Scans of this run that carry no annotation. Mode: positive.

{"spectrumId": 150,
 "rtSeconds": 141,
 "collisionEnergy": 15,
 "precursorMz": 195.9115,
 "mzs": [110.841,146.823,158.041,161.142,178.054,183.114],
 "intensities": [63.6,86.4,68.1,68.1,100.0,86.4]}

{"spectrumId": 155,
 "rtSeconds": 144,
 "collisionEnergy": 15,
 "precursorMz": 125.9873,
 "mzs": [126.056],
 "intensities": [100.0]}

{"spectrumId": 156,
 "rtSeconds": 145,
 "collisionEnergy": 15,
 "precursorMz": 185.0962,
 "mzs": [169.063],
 "intensities": [100.0]}

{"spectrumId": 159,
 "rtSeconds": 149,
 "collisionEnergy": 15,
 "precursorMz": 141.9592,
 "mzs": [100.067],
 "intensities": [100.0]}

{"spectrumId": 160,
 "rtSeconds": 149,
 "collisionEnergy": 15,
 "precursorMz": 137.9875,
 "mzs": [110.059],
 "intensities": [100.0]}

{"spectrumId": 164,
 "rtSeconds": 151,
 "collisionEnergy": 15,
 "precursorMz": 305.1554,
 "mzs": [112.925,123.012,141.069,163.147,196.945,231.177,237.030,305.157],
 "intensities": [57.9,44.7,39.5,52.6,44.7,36.8,76.3,100.0]}

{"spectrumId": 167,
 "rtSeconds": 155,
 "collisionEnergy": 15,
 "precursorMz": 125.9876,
 "mzs": [126.040],
 "intensities": [100.0]}

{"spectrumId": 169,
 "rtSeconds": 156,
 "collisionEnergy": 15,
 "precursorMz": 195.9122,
 "mzs": [182.628],
 "intensities": [100.0]}

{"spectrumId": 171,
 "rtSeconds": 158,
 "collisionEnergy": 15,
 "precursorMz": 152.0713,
 "mzs": [110.062],
 "intensities": [100.0]}

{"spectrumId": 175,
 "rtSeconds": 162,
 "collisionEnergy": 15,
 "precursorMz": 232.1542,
 "mzs": [129.077,142.073,150.915,163.877],
 "intensities": [53.7,36.6,34.2,100.0]}

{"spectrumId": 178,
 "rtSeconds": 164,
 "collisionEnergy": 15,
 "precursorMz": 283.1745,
 "mzs": [108.847,172.865,223.096,280.886],
 "intensities": [95.7,100.0,65.2,87.0]}

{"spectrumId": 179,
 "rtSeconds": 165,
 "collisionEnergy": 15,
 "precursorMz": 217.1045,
 "mzs": [200.048],
 "intensities": [100.0]}

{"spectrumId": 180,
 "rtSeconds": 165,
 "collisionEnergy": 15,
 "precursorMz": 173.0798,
 "mzs": [133.173,173.079],
 "intensities": [60.0,100.0]}

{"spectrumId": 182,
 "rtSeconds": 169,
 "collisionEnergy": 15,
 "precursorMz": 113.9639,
 "mzs": [109.798],
 "intensities": [100.0]}

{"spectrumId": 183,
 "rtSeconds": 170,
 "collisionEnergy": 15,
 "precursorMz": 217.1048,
 "mzs": [140.833,187.553],
 "intensities": [46.9,100.0]}

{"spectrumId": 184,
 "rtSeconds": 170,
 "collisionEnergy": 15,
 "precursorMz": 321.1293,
 "mzs": [119.486,201.489,230.887,236.032,309.428,321.127],
 "intensities": [43.8,43.8,100.0,46.9,100.0,50.0]}

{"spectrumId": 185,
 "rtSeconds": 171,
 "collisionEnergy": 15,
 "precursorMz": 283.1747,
 "mzs": [132.903,185.095,226.165,265.152,267.258],
 "intensities": [53.6,100.0,78.6,50.0,82.1]}

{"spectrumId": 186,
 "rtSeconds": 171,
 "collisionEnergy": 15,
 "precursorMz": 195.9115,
 "mzs": [118.921,158.074],
 "intensities": [55.5,100.0]}

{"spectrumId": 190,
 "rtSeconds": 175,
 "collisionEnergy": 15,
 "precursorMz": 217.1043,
 "mzs": [113.954,120.952,129.070,199.797],
 "intensities": [53.6,100.0,72.7,56.9]}

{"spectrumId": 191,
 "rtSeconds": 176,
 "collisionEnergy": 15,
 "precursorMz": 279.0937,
 "mzs": [133.903,171.035,173.050,173.056,183.037,184.047,197.929,199.032,201.047,201.053,202.049,231.799,256.832,264.175,279.090],
 "intensities": [8.8,21.2,35.9,21.3,8.8,8.8,18.2,13.5,100.0,27.0,15.9,23.5,9.4,11.8,71.2]}

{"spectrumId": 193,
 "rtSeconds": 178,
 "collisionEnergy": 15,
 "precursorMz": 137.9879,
 "mzs": [100.128],
 "intensities": [100.0]}

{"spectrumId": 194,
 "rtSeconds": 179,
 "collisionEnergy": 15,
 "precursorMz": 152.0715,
 "mzs": [110.060,125.647],
 "intensities": [100.0,37.8]}

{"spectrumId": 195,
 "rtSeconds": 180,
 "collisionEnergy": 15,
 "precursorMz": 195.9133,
 "mzs": [112.075,139.069],
 "intensities": [100.0,79.2]}

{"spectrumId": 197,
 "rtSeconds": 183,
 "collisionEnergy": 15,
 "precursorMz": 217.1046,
 "mzs": [105.033,116.929,116.934,144.059,157.915],
 "intensities": [51.0,100.0,81.6,75.0,72.0]}

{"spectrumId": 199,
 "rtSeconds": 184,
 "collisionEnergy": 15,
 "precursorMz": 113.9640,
 "mzs": [113.762],
 "intensities": [100.0]}

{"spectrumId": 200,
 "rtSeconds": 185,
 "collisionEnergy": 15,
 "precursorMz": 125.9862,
 "mzs": [126.090],
 "intensities": [100.0]}

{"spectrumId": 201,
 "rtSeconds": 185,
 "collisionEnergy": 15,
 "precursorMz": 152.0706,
 "mzs": [109.980,110.062],
 "intensities": [63.6,100.0]}

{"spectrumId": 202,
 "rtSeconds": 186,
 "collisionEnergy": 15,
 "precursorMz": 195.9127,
 "mzs": [180.085],
 "intensities": [100.0]}

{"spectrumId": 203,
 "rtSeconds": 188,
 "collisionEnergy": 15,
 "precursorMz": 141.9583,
 "mzs": [107.006],
 "intensities": [100.0]}

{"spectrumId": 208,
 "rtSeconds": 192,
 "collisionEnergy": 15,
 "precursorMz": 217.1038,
 "mzs": [106.311,121.082,133.065,212.697],
 "intensities": [100.0,79.0,79.0,79.0]}

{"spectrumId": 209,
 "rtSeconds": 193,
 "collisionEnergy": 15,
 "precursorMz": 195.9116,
 "mzs": [116.765,155.995,170.498,171.991],
 "intensities": [91.8,32.8,100.0,39.4]}

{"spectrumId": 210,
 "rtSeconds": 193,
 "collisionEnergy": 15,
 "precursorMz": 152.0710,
 "mzs": [110.064],
 "intensities": [100.0]}

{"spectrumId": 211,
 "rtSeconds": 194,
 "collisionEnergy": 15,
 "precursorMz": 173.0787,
 "mzs": [114.934],
 "intensities": [100.0]}

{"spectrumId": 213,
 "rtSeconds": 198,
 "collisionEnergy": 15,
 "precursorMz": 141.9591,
 "mzs": [127.623],
 "intensities": [100.0]}

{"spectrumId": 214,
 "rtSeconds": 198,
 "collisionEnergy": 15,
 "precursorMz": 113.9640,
 "mzs": [104.218],
 "intensities": [100.0]}

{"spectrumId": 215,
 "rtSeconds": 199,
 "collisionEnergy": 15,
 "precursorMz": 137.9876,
 "mzs": [114.971],
 "intensities": [100.0]}

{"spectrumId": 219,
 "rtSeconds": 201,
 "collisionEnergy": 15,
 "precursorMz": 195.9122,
 "mzs": [151.008],
 "intensities": [100.0]}

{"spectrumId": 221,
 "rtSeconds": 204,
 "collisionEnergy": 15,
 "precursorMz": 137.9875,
 "mzs": [113.861,128.269],
 "intensities": [100.0,93.3]}

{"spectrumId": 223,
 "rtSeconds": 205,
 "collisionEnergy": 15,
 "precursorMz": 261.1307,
 "mzs": [121.087,129.907,261.129],
 "intensities": [31.9,27.5,100.0]}

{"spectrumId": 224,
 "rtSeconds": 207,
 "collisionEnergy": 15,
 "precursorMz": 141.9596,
 "mzs": [102.013],
 "intensities": [100.0]}

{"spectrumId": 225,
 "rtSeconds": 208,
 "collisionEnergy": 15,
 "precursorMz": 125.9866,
 "mzs": [100.727],
 "intensities": [100.0]}

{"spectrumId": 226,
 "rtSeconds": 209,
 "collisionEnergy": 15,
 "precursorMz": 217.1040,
 "mzs": [156.079,168.921],
 "intensities": [100.0,82.3]}

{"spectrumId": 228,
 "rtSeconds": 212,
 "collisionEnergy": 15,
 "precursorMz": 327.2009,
 "mzs": [209.874,222.943,236.000,241.819,245.202,264.152,286.162,303.189,314.717],
 "intensities": [100.0,70.9,51.6,61.3,48.4,48.4,51.6,48.4,51.6]}

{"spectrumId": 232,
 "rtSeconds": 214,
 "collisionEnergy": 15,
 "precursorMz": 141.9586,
 "mzs": [113.344],
 "intensities": [100.0]}

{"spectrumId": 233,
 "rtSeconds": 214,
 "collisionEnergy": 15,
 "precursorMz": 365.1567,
 "mzs": [100.991,123.046,139.130,233.067,255.059,298.109,365.158],
 "intensities": [16.6,24.0,16.6,35.2,21.6,27.2,100.0]}

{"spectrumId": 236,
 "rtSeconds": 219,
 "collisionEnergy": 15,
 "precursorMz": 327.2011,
 "mzs": [171.191,172.979,199.890,224.210,240.165,254.094,261.199,276.148,276.754,282.884,284.086],
 "intensities": [46.9,81.2,78.1,53.1,46.9,78.1,43.8,100.0,50.0,56.2,65.6]}

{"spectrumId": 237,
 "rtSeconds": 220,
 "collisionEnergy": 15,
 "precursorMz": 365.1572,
 "mzs": [118.999,165.178,241.805,243.008,254.768,275.891,277.857,305.819,320.190,365.158],
 "intensities": [39.5,66.5,33.3,43.6,72.8,41.6,39.5,52.0,62.4,100.0]}

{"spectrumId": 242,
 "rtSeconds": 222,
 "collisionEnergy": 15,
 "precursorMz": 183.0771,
 "mzs": [137.107],
 "intensities": [100.0]}

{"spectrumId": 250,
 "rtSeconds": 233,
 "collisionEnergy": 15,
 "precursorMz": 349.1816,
 "mzs": [109.065,119.840,142.020,181.779,188.783,220.880,231.200,253.304,267.244,267.808,289.967,301.993,326.386,334.291,335.931,337.987,349.182],
 "intensities": [14.8,26.2,21.3,41.8,13.1,32.0,13.1,12.3,13.1,18.8,17.2,14.7,13.1,14.8,31.2,12.3,100.0]}

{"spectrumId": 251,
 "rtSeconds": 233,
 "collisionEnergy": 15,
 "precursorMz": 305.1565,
 "mzs": [140.911,209.875,237.073,244.829,286.117,290.297,305.154,305.160],
 "intensities": [47.8,54.6,51.2,68.2,47.8,61.4,32.1,100.0]}

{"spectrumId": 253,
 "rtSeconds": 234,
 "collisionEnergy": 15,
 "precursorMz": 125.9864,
 "mzs": [102.633],
 "intensities": [100.0]}

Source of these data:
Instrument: Waters SYNAPT G2-S
